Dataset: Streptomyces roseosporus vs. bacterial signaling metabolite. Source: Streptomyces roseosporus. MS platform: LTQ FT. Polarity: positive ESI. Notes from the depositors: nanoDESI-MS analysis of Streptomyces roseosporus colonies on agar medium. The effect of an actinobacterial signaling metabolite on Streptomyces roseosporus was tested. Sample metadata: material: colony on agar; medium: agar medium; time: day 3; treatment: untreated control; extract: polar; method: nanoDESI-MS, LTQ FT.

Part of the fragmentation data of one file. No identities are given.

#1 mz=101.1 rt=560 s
strong (>30%): 82.8
medium (5-30%): 54.9 58.9 71.7 72.9 81.8 83.8 89.4
weak (<5%): 56.0 56.8 57.9 68.9 70.8 74.1 91.8

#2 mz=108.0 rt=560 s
strong (>30%): 79.0
medium (5-30%): 60.7 73.0 79.9 88.9 91.0 92.5 95.1
weak (<5%): 59.0 59.9 65.1 87.5 93.1 96.0 102.0 102.6

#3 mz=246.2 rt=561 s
strong (>30%): 119.9 181.0 200.1 202.0 217.0 227.0 228.0 228.9 230.0
medium (5-30%): 118.0 155.9 176.8 185.0 187.0 199.0 218.0 231.0 236.7

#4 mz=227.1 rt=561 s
strong (>30%): 182.0 185.0 199.1 200.0 209.1 210.3
medium (5-30%): 71.1 83.8 112.0 114.9 128.9 130.1 152.9 167.8 168.4 178.8 183.0 184.1

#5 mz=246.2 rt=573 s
strong (>30%): 117.9 181.0 202.0 217.0 227.1 228.1 229.0 230.0
medium (5-30%): 119.9 133.0 140.0 186.0 199.1 200.0 201.0 203.0 218.0 236.3

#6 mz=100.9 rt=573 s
strong (>30%): 82.8
medium (5-30%): 54.9 55.8 59.0 71.9 82.0 83.8
weak (<5%): 56.7 57.6 70.8 73.0 89.7

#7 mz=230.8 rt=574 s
strong (>30%): 186.0 213.0
medium (5-30%): 159.0 184.0 185.0 187.0 201.0 202.0 202.9 212.0 214.0
weak (<5%): 69.9 114.9 115.9 126.9 132.9 157.0 174.0

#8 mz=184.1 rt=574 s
strong (>30%): 69.9 72.1 114.9 130.0 139.0 148.9 156.0 156.9 166.0 167.0
medium (5-30%): 84.0 86.7 94.0 96.9 124.0 138.0 140.9 141.9

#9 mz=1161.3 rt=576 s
strong (>30%): 894.3 1138.0 1142.6
medium (5-30%): 743.5 858.4 876.5 945.6 1057.0 1124.7 1125.7 1133.6 1137.4 1138.6 1139.2 1139.9 1143.8
weak (<5%): 877.5 1095.0

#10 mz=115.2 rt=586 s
strong (>30%): 69.9 85.9 95.9 96.9
medium (5-30%): 68.8 78.9 86.9 93.3 97.9 102.3
weak (<5%): 67.8 70.9 72.0 72.9 80.0 83.9 94.3 103.2

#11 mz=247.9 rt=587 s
strong (>30%): 117.9
medium (5-30%): 201.0 229.0 230.0
weak (<5%): 118.9 133.0 148.0 175.1 184.0 202.0 203.1 219.0 231.0 237.8

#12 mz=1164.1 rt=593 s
strong (>30%): 896.4 1140.7 1144.4 1145.3
medium (5-30%): 895.4 1042.2 1054.5 1076.6 1082.0 1086.8 1095.9 1096.5 1105.2 1107.1 1126.8 1132.5 1141.9 1146.4

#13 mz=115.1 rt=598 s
strong (>30%): 69.9 78.8 85.8 95.9 96.8
medium (5-30%): 67.9 68.8 71.9 86.9 102.2 103.2
weak (<5%): 70.8 72.9 79.9 84.0 93.4 94.3 97.9

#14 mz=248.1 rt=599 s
strong (>30%): 117.9
medium (5-30%): 201.0 229.0 230.0 231.0
weak (<5%): 115.0 118.9 133.0 148.1 183.9 202.0 203.0

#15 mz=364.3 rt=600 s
strong (>30%): 214.0 346.2
medium (5-30%): 152.7 172.8 303.4 318.9 320.0 322.4 337.9 347.1
weak (<5%): 139.8 224.0 234.9 255.1 276.0 323.3 337.0 347.8

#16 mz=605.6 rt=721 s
strong (>30%): 330.0 587.0 588.1
medium (5-30%): 331.0 348.0 355.0 560.1 572.0 589.0
weak (<5%): 345.0 345.9 349.1 557.1 558.0 561.1 573.0 575.1 586.0

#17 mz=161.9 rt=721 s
strong (>30%): 59.8 83.9 102.9 130.0 132.9 144.0
medium (5-30%): 84.9 89.8 102.0 114.9 142.9
weak (<5%): 55.9 85.9 100.9 116.0 117.8 131.0 133.9

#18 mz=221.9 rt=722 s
strong (>30%): 162.9 175.1 177.2 203.0 204.1
medium (5-30%): 92.0 148.9 153.1 161.0 178.1 185.0 186.1 191.9 193.1 194.1 200.4 205.1 213.6

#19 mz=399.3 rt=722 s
strong (>30%): 250.0 298.0
medium (5-30%): 380.2 381.1 382.0
weak (<5%): 135.9 187.0 206.9 252.1 264.0 266.2 269.9 271.1 283.0 284.1 285.1 354.1 383.0

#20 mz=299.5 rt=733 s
strong (>30%): 167.9 169.9 281.0
medium (5-30%): 254.0 276.0 282.1
weak (<5%): 169.0 208.2 209.2 211.0 239.0 253.1 255.0 263.0 266.0 270.9 280.1 283.0

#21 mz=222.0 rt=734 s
strong (>30%): 162.9 175.0 203.0 204.0 204.9
medium (5-30%): 91.8 104.0 145.3 150.1 162.0 176.8 178.0 179.8 180.9 186.1 193.1 195.1 213.2

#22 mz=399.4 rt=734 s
strong (>30%): 250.1 298.1
medium (5-30%): 380.1 381.1 382.0
weak (<5%): 135.9 187.0 206.9 219.0 264.1 266.1 270.0 283.1 284.0 285.1 354.0 355.2 383.0

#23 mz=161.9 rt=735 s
strong (>30%): 59.8 83.9 102.9 129.9 132.9 142.9 143.9
medium (5-30%): 84.9 89.8 102.0 114.9
weak (<5%): 85.9 101.0 115.9 117.8 133.9 145.0 150.9

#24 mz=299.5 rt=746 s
strong (>30%): 167.9 169.9 281.0
medium (5-30%): 254.0 282.0
weak (<5%): 136.0 168.9 208.0 208.9 211.0 255.1 263.1 266.0 271.0 276.2 280.1 283.2 289.4

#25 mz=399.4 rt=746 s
strong (>30%): 250.0 298.1
medium (5-30%): 380.1 381.1 382.0
weak (<5%): 135.9 187.0 207.0 252.0 264.0 266.1 270.0 283.0 284.1 285.1 354.1 356.0 382.9

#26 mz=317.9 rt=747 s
strong (>30%): 167.9 188.0 299.0 300.1
medium (5-30%): 168.9 170.0 189.0 276.0
weak (<5%): 137.0 147.0 151.9 200.9 227.0 256.9 272.0 281.2 301.2 308.0

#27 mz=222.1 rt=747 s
strong (>30%): 162.9 175.0 203.0 204.0 205.0
medium (5-30%): 86.0 91.9 150.8 176.1 176.9 178.2 179.1 180.0 185.0 185.8 193.0 194.9 213.7

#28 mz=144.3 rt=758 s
strong (>30%): 96.9 134.5
medium (5-30%): 97.9 100.9
weak (<5%): 83.9 101.9 124.9 126.0 131.9 135.1

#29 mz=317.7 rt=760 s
strong (>30%): 167.9 188.0 298.9 300.1
medium (5-30%): 169.0 170.0 189.0 276.1
weak (<5%): 117.9 152.0 200.1 201.1 256.9 259.2 273.0 282.2 284.1 308.0

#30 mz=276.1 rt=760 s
strong (>30%): 210.1 244.1 258.1
medium (5-30%): 230.1 231.0 232.2 233.0 242.0 243.1 245.2 258.9 260.9
weak (<5%): 182.4 202.0 216.8 219.9 225.1 260.0
